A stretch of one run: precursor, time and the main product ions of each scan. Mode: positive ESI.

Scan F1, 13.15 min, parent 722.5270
**Large (> 10 %)** 184.078,185.083,359.267
**Small (≤ 10 %)** 125.002,129.072,147.122,186.080,266.291,364.271,721.010

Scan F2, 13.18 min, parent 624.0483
**Large (> 10 %)** 540.019,622.044
**Small (≤ 10 %)** 393.982,476.004,478.001,558.027,624.049

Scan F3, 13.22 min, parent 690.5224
**Large (> 10 %)** 177.168,184.077,237.229,280.279,282.281,304.839,327.244,549.500,550.496,551.507

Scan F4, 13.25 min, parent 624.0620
**Large (> 10 %)** 540.030,622.059
**Small (≤ 10 %)** 393.988,476.016,478.010,558.040

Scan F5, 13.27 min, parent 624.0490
**Large (> 10 %)** 540.020,622.045
**Small (≤ 10 %)** 393.982,478.000,558.031,624.050

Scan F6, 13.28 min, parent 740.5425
**Large (> 10 %)** 105.074,184.078,189.018,239.244,313.284,330.290,417.373,598.501,599.521,600.525

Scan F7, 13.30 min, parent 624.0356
**Large (> 10 %)** 540.007,622.032
**Small (≤ 10 %)** 393.972,415.974,455.987,475.995,477.990,558.020,624.036

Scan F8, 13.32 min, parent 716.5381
**Large (> 10 %)** 155.013,159.118,184.078,263.238,313.280,575.516,576.517
**Small (≤ 10 %)** 125.001,138.140,238.223

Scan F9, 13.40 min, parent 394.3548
**Large (> 10 %)** 134.099,394.355
**Small (≤ 10 %)** 106.068,133.091,135.103,167.045,281.217,322.262,323.268,324.269

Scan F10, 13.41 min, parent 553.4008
**Large (> 10 %)** 264.204,313.187,314.192,553.402
**Small (≤ 10 %)** 160.040,263.201,267.214,307.210,315.096,551.378

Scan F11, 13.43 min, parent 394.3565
**Large (> 10 %)** 134.100,394.357
**Small (≤ 10 %)** 135.103,322.262,323.267,324.271

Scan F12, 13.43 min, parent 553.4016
**Large (> 10 %)** 263.203,313.188,314.190,315.185,553.400
**Small (≤ 10 %)** 49.967,272.954,312.187,314.268,551.350

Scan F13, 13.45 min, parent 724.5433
**Large (> 10 %)** 203.184,266.290,279.275,361.282,362.286,364.268,583.522
**Small (≤ 10 %)** 133.104,269.231,365.272

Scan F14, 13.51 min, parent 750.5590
**Large (> 10 %)** 184.077,279.271,280.286,361.282,362.283,364.270,387.297,388.299,389.306,438.315

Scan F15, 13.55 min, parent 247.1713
**Large (> 10 %)** 107.062,124.090,125.090,148.094,149.091,165.125,189.118
**Small (≤ 10 %)** 75.009,98.960,187.106

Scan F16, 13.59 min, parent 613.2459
**Large (> 10 %)** 163.908,188.007,195.010,195.077,365.720,613.244
**Small (≤ 10 %)** 181.949,184.888,313.179,507.707

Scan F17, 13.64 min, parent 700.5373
**Large (> 10 %)** 223.067,281.056,285.013,299.068,337.279,338.279,341.024,355.078,356.076,359.035

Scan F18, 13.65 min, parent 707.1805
**Large (> 10 %)** 184.077,355.077,356.072,357.071,359.034,361.029,373.108,707.181
**Small (≤ 10 %)** 223.065,432.095

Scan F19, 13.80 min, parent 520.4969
**Large (> 10 %)** 252.266,264.263,265.266,282.274
**Small (≤ 10 %)** 158.958,169.028,173.010,216.917,517.297,518.358

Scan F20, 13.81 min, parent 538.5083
**Large (> 10 %)** 252.263,264.263,265.265,282.272
**Small (≤ 10 %)** 283.275,520.494

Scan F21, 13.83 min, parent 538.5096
**Large (> 10 %)** 252.264,264.264,265.267,282.274
**Small (≤ 10 %)** 283.276

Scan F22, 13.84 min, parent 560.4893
**Large (> 10 %)** 158.969,227.195,291.062,341.301,393.693,395.268,557.350,557.754,558.529,560.488

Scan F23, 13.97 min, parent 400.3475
**Large (> 10 %)** 47.974,188.046,189.122,204.964,218.264,252.918,269.871,375.968,400.349
**Small (≤ 10 %)** 143.008

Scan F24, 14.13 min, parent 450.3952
**Large (> 10 %)** 120.080,273.147,305.004,394.344,448.266,450.395
**Small (≤ 10 %)** 174.024,187.026,190.152,288.690

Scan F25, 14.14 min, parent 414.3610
**Large (> 10 %)** 116.049,123.041,208.081,315.140,399.393,414.361
**Small (≤ 10 %)** 159.040,171.003,172.107,249.070

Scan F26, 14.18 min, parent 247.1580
**Large (> 10 %)** 124.082,148.082,165.107
**Small (≤ 10 %)** 107.054,164.077,164.112,166.119,188.122,189.126,207.117

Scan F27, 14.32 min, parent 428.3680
**Large (> 10 %)** 428.368
**Small (≤ 10 %)** 139.139,158.999,165.010,216.116,227.081,227.120,242.100,297.039,367.872

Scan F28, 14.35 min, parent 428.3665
**Large (> 10 %)** 428.368
**Small (≤ 10 %)** 124.088,158.962,176.019,184.975,241.142,356.287,371.199,396.787,426.292

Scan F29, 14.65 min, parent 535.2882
**Large (> 10 %)** 140.071,194.020,273.081,332.112,337.849,381.150,407.759,492.285,533.329,535.288

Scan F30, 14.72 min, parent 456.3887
**Large (> 10 %)** 456.387
**Small (≤ 10 %)** 115.073,145.067,275.051,291.088,321.237,359.137,428.201,441.373,453.392

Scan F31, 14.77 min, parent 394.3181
**Large (> 10 %)** 134.088,144.968,158.955,169.003,198.993,328.166,333.332,349.204,379.285,394.319

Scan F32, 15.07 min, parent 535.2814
**Large (> 10 %)** 365.131,366.130,381.135,529.679,533.314,535.287
**Small (≤ 10 %)** 172.102,300.121,301.197,355.227

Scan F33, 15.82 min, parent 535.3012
**Large (> 10 %)** 46.917,184.970,219.979,238.123,369.052,472.022,530.812,533.328,533.446,535.299

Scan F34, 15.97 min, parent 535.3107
**Large (> 10 %)** 158.953,296.973,301.139,365.150,380.774,532.270,533.339,535.305
**Small (≤ 10 %)** 272.940,351.024

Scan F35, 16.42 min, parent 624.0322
**Large (> 10 %)** 540.006,622.029
**Small (≤ 10 %)** 393.970,475.992,477.989,558.015

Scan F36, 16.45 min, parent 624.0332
**Large (> 10 %)** 540.005,622.029
**Small (≤ 10 %)** 393.970,475.992,477.989,558.015

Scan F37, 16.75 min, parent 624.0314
**Large (> 10 %)** 540.004,622.029
**Small (≤ 10 %)** 475.992,477.988,558.013

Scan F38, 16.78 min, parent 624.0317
**Large (> 10 %)** 540.005,622.029
**Small (≤ 10 %)** 393.969,477.989,558.016

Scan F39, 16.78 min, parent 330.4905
**Large (> 10 %)** 172.861,190.872,200.866,208.881,218.868,226.889,236.879,246.859,254.885,264.869

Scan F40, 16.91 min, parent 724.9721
**Large (> 10 %)** 302.821,410.691,550.145,582.021,681.951,683.943,701.958,702.954,703.957,711.964

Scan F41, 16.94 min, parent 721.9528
**Large (> 10 %)** 587.156,600.832,602.031,603.280,622.024,623.022,647.965,681.951,701.959,711.955

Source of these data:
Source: Homo sapiens
Instrument: maXis
Preparation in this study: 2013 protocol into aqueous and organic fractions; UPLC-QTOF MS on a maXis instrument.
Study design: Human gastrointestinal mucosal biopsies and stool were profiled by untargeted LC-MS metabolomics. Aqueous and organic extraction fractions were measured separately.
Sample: material: gastrointestinal mucosal biopsy or stool; method: aqueous extract, maXis
Project: Human dataset
